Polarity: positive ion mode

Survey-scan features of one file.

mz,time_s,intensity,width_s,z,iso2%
471.254,695,1.3e1,4,-,-
560.397,695,2.2e1,5,-,-
112.519,695,1.6e1,6,-,-
366.384,696,1.2e1,5,-,-
452.252,697,2.1e1,8,-,-
154.998,697,2.0e1,2,-,-
287.638,697,1.7e1,4,-,-
158.006,697,8.5e0,4,-,-
115.973,697,1.8e1,6,-,-
524.301,697,1.3e1,6,-,-
145.961,697,1.1e1,4,-,-
561.395,697,8.8e0,5,-,-
113.969,698,4.5e1,17,-,-
336.281,698,3.4e1,5,-,-
480.296,698,2.3e1,4,-,-
335.161,698,1.2e1,3,-,-
538.317,698,3.0e1,6,-,-
563.205,698,1.2e1,4,-,-
523.306,699,3.5e1,5,-,-
143.965,699,2.7e1,4,-,-
571.262,699,1.3e1,5,-,-
184.991,699,2.7e1,3,-,-
130.971,699,1.3e1,6,-,-
288.636,699,1.2e1,7,-,-
490.276,700,1.5e1,2,-,-
507.280,701,3.6e1,9,-,-
280.247,701,2.8e1,7,-,-
507.291,701,3.6e1,6,-,-
128.958,701,2.2e1,4,-,-
454.307,702,2.3e1,5,-,-
580.295,703,2.0e1,4,-,-
497.346,703,2.7e1,8,-,-
111.524,703,2.6e1,23,-,-
184.995,703,2.6e1,6,-,-
112.522,703,1.8e1,9,-,-
144.985,703,8.1e0,5,-,-
143.967,704,2.9e1,13,-,-
184.990,704,2.3e1,4,-,-
101.074,704,1.2e1,14,-,-
465.264,704,1.0e1,6,-,-
154.970,704,8.9e0,6,-,-
532.360,704,4.5e1,4,-,-
182.986,704,1.9e1,5,-,-
568.236,704,1.3e1,3,-,-
261.232,706,3.4e1,4,-,-
145.961,706,1.4e1,5,-,-
253.061,707,8.1e0,3,-,-
101.513,707,8.1e0,7,-,-
241.889,708,1.2e1,3,-,-
433.243,709,3.6e1,5,-,-
598.313,709,1.3e1,5,-,-
337.285,709,5.6e1,8,-,-
507.288,709,1.9e1,2,-,-
101.074,710,1.4e1,8,-,-
125.974,710,9.1e0,6,-,-
503.355,710,8.4e0,5,-,-
113.967,710,3.5e1,13,-,-
579.295,710,1.9e1,2,-,-
130.970,710,1.3e1,12,-,-
393.330,711,1.2e1,3,-,-
572.442,712,4.1e1,8,-,-
433.247,713,4.1e1,5,-,-
184.994,713,2.9e1,4,-,-
111.985,713,9.3e0,4,-,-
144.988,713,8.1e0,7,-,-
489.351,714,4.5e1,2,-,-
485.396,714,4.1e1,11,-,-
572.451,714,3.9e1,20,-,-
542.438,714,2.7e1,6,-,-
277.225,714,1.3e1,3,-,-
280.246,714,1.0e1,4,-,-
486.422,714,9.1e0,4,-,-
498.410,717,4.8e1,8,-,-
113.019,717,1.7e1,17,-,-
155.007,717,1.4e1,6,-,-
156.997,717,1.1e1,5,-,-
486.391,717,8.1e0,3,-,-
459.341,718,2.5e1,8,-,-
441.372,718,4.9e1,14,-,-
358.278,718,3.3e1,7,-,-
112.520,718,1.8e1,14,-,-
353.312,718,1.1e1,6,-,-
352.320,719,3.2e1,12,-,-
115.970,719,2.7e1,22,-,-
597.322,719,2.5e1,5,-,-
141.004,719,1.9e1,10,-,-
577.403,719,1.1e1,3,-,-
356.170,719,9.1e0,5,-,-
139.994,719,4.0e1,20,-,-
381.349,719,2.6e1,11,-,-
145.961,719,1.8e1,6,-,-
446.327,720,2.5e1,8,-,-
128.957,720,1.8e1,6,-,-
507.287,720,1.3e1,3,-,-
224.000,720,1.1e1,5,-,-
151.101,720,1.0e1,3,-,-
437.357,720,2.2e1,8,-,-
130.971,720,1.4e1,3,-,-
102.091,720,1.0e1,2,-,-
125.972,720,1.0e1,15,-,-
349.304,721,3.9e1,2,-,-
313.916,721,9.1e0,5,-,-
468.396,721,4.5e1,2,-,-
512.421,721,2.0e1,6,-,-
616.482,721,1.1e1,3,-,-
161.101,721,8.1e0,4,-,-
434.234,722,1.3e1,4,-,-
467.364,722,2.4e1,4,-,-
113.022,722,1.8e1,5,-,-
580.310,722,1.4e1,4,-,-
393.336,723,3.5e1,7,-,-
322.309,723,2.2e1,4,-,-
100.015,723,1.3e1,18,-,-
314.261,723,1.2e1,5,-,-
438.376,724,2.0e1,2,-,-
489.346,725,3.9e1,4,-,-
411.362,725,2.5e1,10,-,-
115.967,725,2.4e1,5,-,-
154.967,725,1.1e1,4,-,-
143.963,725,4.0e1,4,-,-
425.376,726,2.2e1,6,-,-
112.522,726,2.0e1,7,-,-
102.094,726,1.4e1,7,-,-
490.368,726,8.1e0,3,-,-
262.148,726,1.4e1,3,-,-
305.273,727,2.5e1,7,-,-
437.340,727,2.0e1,4,-,-
458.368,727,1.3e1,6,-,-
503.366,728,2.0e1,4,-,-
493.321,728,1.9e1,5,-,-
397.353,728,1.7e1,3,-,-
276.643,728,1.0e1,6,-,-
579.303,729,2.5e1,7,-,-
542.436,729,2.3e1,3,-,-
524.370,729,2.3e1,7,-,-
186.982,729,2.1e1,6,-,-
493.310,729,1.9e1,4,-,-
489.354,729,3.4e1,4,-,-
480.309,729,2.1e1,7,-,-
139.997,730,4.5e1,5,-,-
459.345,730,3.4e1,10,-,-
467.366,730,2.4e1,4,-,-
381.342,730,1.6e1,5,-,-
158.964,730,2.3e1,4,-,-
352.316,730,2.1e1,6,-,-
394.356,731,2.8e1,9,-,-
485.394,731,2.1e1,6,-,-
223.988,731,1.7e1,4,-,-
145.961,731,1.6e1,7,-,-
130.971,731,1.3e1,6,-,-
428.332,731,9.1e0,3,-,-
101.079,731,1.4e1,5,-,-
261.242,731,1.1e1,4,-,-
314.250,731,1.0e1,5,-,-
143.961,732,2.6e1,4,-,-
433.241,732,2.4e1,3,-,-
141.001,732,2.4e1,8,-,-
449.296,732,1.7e1,8,-,-
139.992,732,4.1e1,5,-,-
533.401,732,1.1e1,3,-,-
142.999,733,9.8e0,5,-,-
397.349,733,1.6e1,5,-,-
597.302,733,1.3e1,5,-,-
393.327,734,2.7e1,8,-,-
158.967,734,2.4e1,12,-,-
112.518,734,1.5e1,11,-,-
372.299,734,1.2e1,8,-,-
580.292,734,1.1e1,4,-,-
115.971,734,2.9e1,8,-,-
327.263,734,2.9e1,9,-,-
415.231,734,1.4e1,6,-,-
128.960,735,1.6e1,2,-,-
313.914,735,1.3e1,8,-,-
156.995,735,1.1e1,3,-,-
111.526,735,3.2e1,8,-,-
102.096,735,1.4e1,4,-,-
145.963,736,1.3e1,2,-,-
117.962,736,9.1e0,3,-,-
138.980,737,1.0e1,3,-,-
498.368,737,3.3e1,7,-,-
184.994,738,3.5e1,4,-,-
115.967,738,2.6e1,4,-,-
579.303,738,2.2e1,3,-,-
313.912,738,1.4e1,6,-,-
113.970,738,4.1e1,18,-,-
561.426,739,1.0e1,3,-,-
113.966,740,2.9e1,3,-,-
101.076,740,1.4e1,6,-,-
100.015,740,1.2e1,6,-,-
394.359,740,1.8e1,6,-,-
600.477,740,1.5e1,4,-,-
240.107,740,1.1e1,5,-,-
155.004,741,1.4e1,4,-,-
143.965,741,3.8e1,18,-,-
327.259,742,1.8e1,4,-,-
433.239,742,1.3e1,3,-,-
149.027,742,1.0e1,7,-,-
480.320,743,4.3e1,6,-,-
184.993,743,3.9e1,10,-,-
223.995,744,1.7e1,8,-,-
